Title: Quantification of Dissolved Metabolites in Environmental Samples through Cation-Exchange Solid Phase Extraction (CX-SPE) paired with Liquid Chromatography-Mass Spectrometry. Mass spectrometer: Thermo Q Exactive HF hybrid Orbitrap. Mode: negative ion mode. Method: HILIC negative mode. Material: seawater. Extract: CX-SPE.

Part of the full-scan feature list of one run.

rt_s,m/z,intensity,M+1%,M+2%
298,255.100,6.5e4,-,-
298,140.986,4.8e4,-,-
299,221.875,1.2e5,-,-
300,167.053,1.3e5,-,-
300,101.023,6.9e4,-,-
301,61.997,1.6e5,-,-
301,227.143,1.4e5,-,-
301,134.046,8.1e4,-,-
302,473.284,1.3e5,-,-
302,62.013,1.3e5,-,-
302,61.961,1.1e5,-,-
302,62.032,1.1e5,-,-
302,337.331,8.5e4,-,-
303,61.116,2.0e5,-,-
303,297.154,9.4e4,-,-
303,101.980,8.3e4,-,-
303,339.928,7.7e4,-,-
303,293.761,7.7e4,-,-
304,89.013,1.6e5,-,-
304,161.913,1.6e5,-,-
304,62.023,1.0e5,-,-
304,134.894,9.0e4,-,-
304,210.079,8.8e4,-,-
304,605.213,7.4e4,-,-
304,61.968,7.2e4,-,-
304,62.007,5.0e4,-,-
305,250.892,2.6e5,-,-
305,61.941,1.3e5,-,-
305,394.126,9.3e4,-,-
305,223.872,8.9e4,-,-
305,183.037,2.3e5,-,-
305,274.080,1.2e5,-,-
306,515.175,2.0e5,-,-
306,231.944,1.1e5,-,-
306,479.103,9.6e4,-,-
307,304.087,1.7e5,-,-
307,184.007,9.4e4,-,-
308,61.998,1.5e5,-,-
308,227.140,1.4e5,-,-
308,88.003,8.6e4,-,-
308,103.039,6.1e4,-,-
309,160.062,1.1e5,-,-
309,112.998,1.1e5,-,-
309,190.002,1.1e5,-,-
309,135.031,7.6e4,-,-
309,444.200,4.7e4,-,-
310,215.997,8.9e4,-,-
310,215.010,7.7e4,-,-
310,136.103,6.9e4,-,-
310,201.510,5.8e4,-,-
311,313.932,1.5e5,-,-
311,390.176,1.4e5,-,-
314,72.008,5.6e4,-,-
314,228.034,4.5e4,-,-
316,122.035,2.5e5,-,-
316,198.078,2.0e5,-,-
316,172.062,1.9e5,-,-
316,162.078,1.6e5,-,-
316,116.024,1.6e5,-,-
316,161.083,1.5e5,-,-
316,216.089,1.1e5,-,-
316,158.047,9.3e4,-,-
316,115.029,9.1e4,-,-
316,142.040,8.5e4,-,-
316,132.867,8.1e4,-,-
316,237.090,6.8e4,-,-
316,146.046,6.6e4,-,-
316,117.045,6.5e4,-,-
316,61.036,6.3e4,-,-
316,122.071,6.3e4,-,-
316,117.019,5.3e4,-,-
316,211.074,4.9e4,-,-
316,147.031,4.6e4,-,-
316,137.071,3.8e4,-,-
317,134.035,2.7e5,-,-
317,150.067,2.6e5,-,-
317,90.009,2.5e5,-,-
317,146.072,2.1e5,-,-
317,89.013,2.0e5,-,-
317,173.083,1.9e5,-,-
317,96.056,1.9e5,-,-
317,144.056,1.9e5,-,-
317,108.056,1.8e5,-,-
317,93.008,1.7e5,-,-
317,162.067,1.7e5,-,-
317,135.067,1.6e5,-,-
317,202.073,1.5e5,-,-
317,119.061,1.4e5,-,-
317,187.062,1.3e5,-,-
317,190.073,1.2e5,-,-
317,210.079,1.2e5,-,-
317,108.019,1.1e5,-,-
317,173.046,1.0e5,-,-
317,133.040,1.0e5,-,-
317,183.067,1.0e5,-,-
317,174.078,9.6e4,-,-
317,156.056,9.2e4,-,-
317,201.078,9.1e4,-,-
317,148.062,8.1e4,-,-
317,228.089,8.0e4,-,-
317,199.074,7.9e4,-,-
317,201.089,7.6e4,-,-
317,155.035,7.5e4,-,-
317,188.094,7.4e4,-,-
317,188.057,7.0e4,-,-
317,227.105,6.8e4,-,-
317,158.072,6.6e4,-,-
317,255.100,5.7e4,-,-
317,230.105,5.5e4,-,-
317,252.101,5.2e4,-,-
317,243.100,5.0e4,-,-
317,241.085,4.8e4,-,-
317,199.062,4.8e4,-,-
317,95.060,4.5e4,-,-
317,189.089,4.5e4,-,-
317,251.105,4.2e4,-,-
317,176.094,4.0e4,-,-
317,158.035,4.0e4,-,-
317,176.057,3.9e4,-,-
317,205.073,3.5e4,-,-
317,187.073,3.5e4,-,-
318,61.003,9.8e4,-,-
318,94.040,4.7e4,-,-
318,214.109,3.9e4,-,-
319,182.047,3.9e4,-,-
319,108.995,3.7e4,-,-
319,61.017,1.0e5,-,-
320,172.121,8.3e4,-,-
320,200.173,5.7e4,-,-
320,221.155,4.8e4,-,-
320,74.961,4.3e4,-,-
321,187.007,1.8e5,-,-
321,76.987,1.2e5,-,-
321,69.008,1.2e5,-,-
322,171.831,4.1e4,-,-
323,84.044,5.6e4,-,-
324,136.862,3.6e4,-,-
325,226.010,5.3e4,-,-
325,233.155,4.9e4,-,-
326,61.002,1.1e5,-,-
326,126.904,4.2e4,-,-
327,196.065,1.1e5,-,-
327,188.094,8.5e4,-,-
327,61.998,8.1e4,-,-
329,137.940,1.8e5,-,-
329,227.105,6.2e4,-,-
329,229.084,6.2e4,-,-
329,230.105,5.0e4,-,-
329,189.089,5.0e4,-,-
329,227.140,4.9e4,-,-
329,121.059,4.5e4,-,-
329,197.083,4.3e4,-,-
329,109.941,3.6e4,-,-
332,177.078,2.1e5,-,-
332,144.056,1.8e5,-,-
332,138.067,1.6e5,-,-
332,149.046,1.5e5,-,-
332,134.059,7.1e4,-,-
332,164.082,7.1e4,-,-
332,201.089,6.8e4,-,-
332,174.067,6.3e4,-,-
332,237.090,6.2e4,-,-
332,199.074,6.1e4,-,-
332,241.085,5.6e4,-,-
332,200.057,5.5e4,-,-
332,150.030,5.5e4,-,-
332,172.070,4.9e4,-,-
332,146.046,4.9e4,-,-
332,138.030,4.4e4,-,-
332,176.057,4.2e4,-,-
332,147.056,4.1e4,-,-
332,386.183,3.7e4,-,-
333,90.009,2.3e5,-,-
333,178.062,3.8e4,-,-
334,211.276,7.2e4,-,-
334,170.082,4.4e4,-,-
334,269.249,4.2e4,-,-
334,152.035,4.1e4,-,-
335,167.836,5.6e4,-,-
335,65.997,2.7e5,-,-
335,66.009,2.6e5,-,-
335,107.024,2.1e5,-,-
335,97.040,1.8e5,-,-
335,134.072,1.5e5,-,-
335,114.019,1.2e5,-,-
335,69.008,1.0e5,-,-
335,104.024,1.0e5,-,-
335,101.023,1.0e5,-,-
335,120.019,6.2e4,-,-
335,176.082,5.3e4,-,-
335,288.910,4.8e4,-,-
335,93.019,4.4e4,-,-
335,116.034,3.6e4,-,-
336,132.867,1.0e5,-,-
336,116.959,3.9e4,-,-
336,129.030,3.7e4,-,-
337,169.834,7.2e4,-,-
337,366.036,3.7e4,-,-
338,239.140,1.3e5,-,-
338,212.017,9.0e4,-,-
338,265.148,7.1e4,-,-
338,328.156,4.7e4,-,-
338,94.962,4.5e4,-,-
338,215.129,4.0e4,-,-
338,243.088,4.0e4,-,-
338,382.208,3.6e4,-,-
339,151.051,3.7e4,-,-
340,123.067,2.8e5,-,-
340,122.035,2.5e5,-,-
340,109.051,1.2e5,-,-
340,79.029,9.1e4,-,-
340,61.027,5.6e4,-,-
340,179.057,5.5e4,-,-
340,211.074,5.4e4,-,-
340,187.073,5.3e4,-,-
340,90.027,4.3e4,-,-
340,255.100,4.1e4,-,-
340,157.086,4.1e4,-,-
341,212.132,7.1e4,-,-
341,191.093,6.8e4,-,-
342,134.035,2.6e5,-,-
342,156.056,9.8e4,-,-
342,149.083,5.5e4,-,-
342,241.218,4.7e4,-,-
342,131.044,4.2e4,-,-
344,168.030,3.8e4,-,-
345,76.987,1.1e5,-,-
345,100.003,5.1e4,-,-
345,269.104,4.4e4,-,-
345,207.050,3.8e4,-,-
346,61.002,1.9e5,-,-
346,183.004,1.5e5,-,-
346,61.009,3.6e4,-,-
347,191.009,6.1e4,-,-
348,79.956,2.4e5,-,-
349,122.035,2.7e5,-,-
349,111.055,2.4e5,-,-
349,107.024,2.4e5,-,-
349,108.019,1.5e5,-,-
349,161.046,1.1e5,-,-
349,84.027,8.5e4,-,-
349,164.046,6.1e4,-,-
349,150.030,5.8e4,-,-
349,139.051,5.7e4,-,-
349,112.039,5.6e4,-,-
349,126.030,4.8e4,-,-
349,123.019,4.7e4,-,-
349,153.981,4.2e4,-,-
350,124.051,2.9e5,-,-
350,177.078,2.0e5,-,-
350,162.078,1.9e5,-,-
350,149.046,1.6e5,-,-
350,61.116,1.5e5,-,-
350,134.072,1.3e5,-,-
350,121.040,1.3e5,-,-
350,89.013,1.3e5,-,-
350,190.073,1.2e5,-,-
350,135.056,1.1e5,-,-
350,174.067,7.7e4,-,-
350,151.062,6.8e4,-,-
350,176.057,5.9e4,-,-
350,146.054,5.5e4,-,-
350,94.997,5.2e4,-,-
350,138.030,5.0e4,-,-
350,218.105,4.7e4,-,-
350,93.045,4.4e4,-,-
350,140.046,4.4e4,-,-
350,137.071,3.7e4,-,-
350,97.999,1.6e5,-,-
350,100.960,5.1e4,-,-
350,199.007,4.5e4,-,-
350,171.831,4.1e4,-,-
351,148.113,6.1e4,-,-
351,61.036,6.0e4,-,-
351,229.084,5.9e4,-,-
351,107.060,4.6e4,-,-
351,122.024,3.6e4,-,-
352,137.940,1.8e5,-,-
352,101.060,1.6e5,-,-
352,258.922,6.4e4,-,-
352,227.058,5.5e4,-,-
352,61.027,5.2e4,-,-
353,312.172,4.9e4,-,-
354,228.205,4.5e4,-,-
355,379.138,4.2e4,-,-
355,108.045,3.8e4,-,-
357,61.027,6.8e4,-,-
358,93.008,2.8e5,-,-
358,146.072,2.7e5,-,-
358,122.035,2.7e5,-,-
358,144.056,2.7e5,-,-
358,175.062,2.6e5,-,-
358,89.013,2.4e5,-,-
358,189.078,2.2e5,-,-
358,162.067,2.2e5,-,-
358,198.078,2.1e5,-,-
358,96.056,2.0e5,-,-
358,161.046,1.7e5,-,-
358,184.062,1.6e5,-,-
358,160.051,1.6e5,-,-
358,200.094,1.6e5,-,-
358,183.067,1.6e5,-,-
358,119.061,1.5e5,-,-
358,101.023,1.4e5,-,-
358,216.089,1.4e5,-,-
358,119.024,1.4e5,-,-
358,156.056,1.2e5,-,-
358,158.046,1.2e5,-,-
358,146.035,1.1e5,-,-
358,155.035,1.0e5,-,-
358,164.082,9.8e4,-,-
358,203.093,9.7e4,-,-
358,228.089,9.6e4,-,-
358,237.090,9.5e4,-,-
358,142.040,9.0e4,-,-
358,211.074,8.9e4,-,-
358,199.073,8.6e4,-,-
358,224.093,7.9e4,-,-
358,147.031,7.7e4,-,-
358,227.105,7.0e4,-,-
358,241.085,7.0e4,-,-
358,199.062,6.9e4,-,-
358,117.045,6.8e4,-,-
358,182.047,6.7e4,-,-
358,176.082,6.3e4,-,-
358,122.071,6.2e4,-,-
358,193.073,6.0e4,-,-
358,215.105,6.0e4,-,-
358,191.057,6.0e4,-,-
358,158.035,5.7e4,-,-
358,252.101,5.6e4,-,-
358,239.113,5.4e4,-,-
358,189.089,5.1e4,-,-
358,215.093,4.9e4,-,-
358,159.030,4.8e4,-,-
358,197.083,4.8e4,-,-
358,147.056,4.5e4,-,-
358,178.073,4.5e4,-,-
358,119.048,4.3e4,-,-
358,266.116,4.3e4,-,-
358,205.073,4.0e4,-,-
358,76.003,3.8e4,-,-
358,137.054,3.7e4,-,-
359,243.100,6.8e4,-,-
359,196.025,5.4e4,-,-
359,99.044,3.7e4,-,-
359,178.062,3.5e4,-,-
360,94.962,4.8e4,-,-
360,113.060,4.5e4,-,-
360,94.004,3.7e4,-,-
361,172.062,2.2e5,-,-
361,116.024,2.1e5,-,-
361,167.053,1.3e5,-,-
361,239.106,8.4e4,-,-
361,198.954,3.8e4,-,-
363,139.058,2.1e5,-,-
363,265.158,3.6e4,-,-
363,134.071,1.2e5,-,-
363,125.071,3.6e4,-,-
364,143.107,2.1e5,-,-
364,260.130,5.5e4,-,-
364,285.272,3.8e4,-,-
365,227.133,5.8e4,-,-
365,187.098,5.3e4,-,-
366,243.088,3.6e4,-,-
367,152.071,5.3e4,-,-
367,207.050,3.5e4,-,-
369,133.065,5.6e4,-,-
370,172.062,2.2e5,-,-
370,146.072,1.9e5,-,-
370,173.083,1.8e5,-,-
370,161.083,1.4e5,-,-
370,190.073,1.2e5,-,-
370,134.072,1.1e5,-,-
370,135.030,7.6e4,-,-
371,172.991,1.9e5,-,-
371,127.076,4.7e4,-,-
371,208.043,3.7e4,-,-
373,238.128,7.3e4,-,-
373,82.960,3.9e4,-,-
376,254.013,7.4e4,-,-
377,122.035,2.6e5,-,-
377,93.008,2.1e5,-,-
377,144.056,2.0e5,-,-
377,162.067,2.0e5,-,-
377,173.083,2.0e5,-,-
377,198.078,1.9e5,-,-
377,135.067,1.9e5,-,-
377,89.013,1.7e5,-,-
377,119.061,1.4e5,-,-
377,61.001,1.4e5,-,-
377,160.051,1.3e5,-,-
377,210.078,1.3e5,-,-
377,156.056,1.2e5,-,-
377,216.089,1.0e5,-,-
377,204.089,9.5e4,-,-
377,174.067,7.7e4,-,-
377,115.029,7.6e4,-,-
377,188.057,6.8e4,-,-
377,117.045,6.3e4,-,-
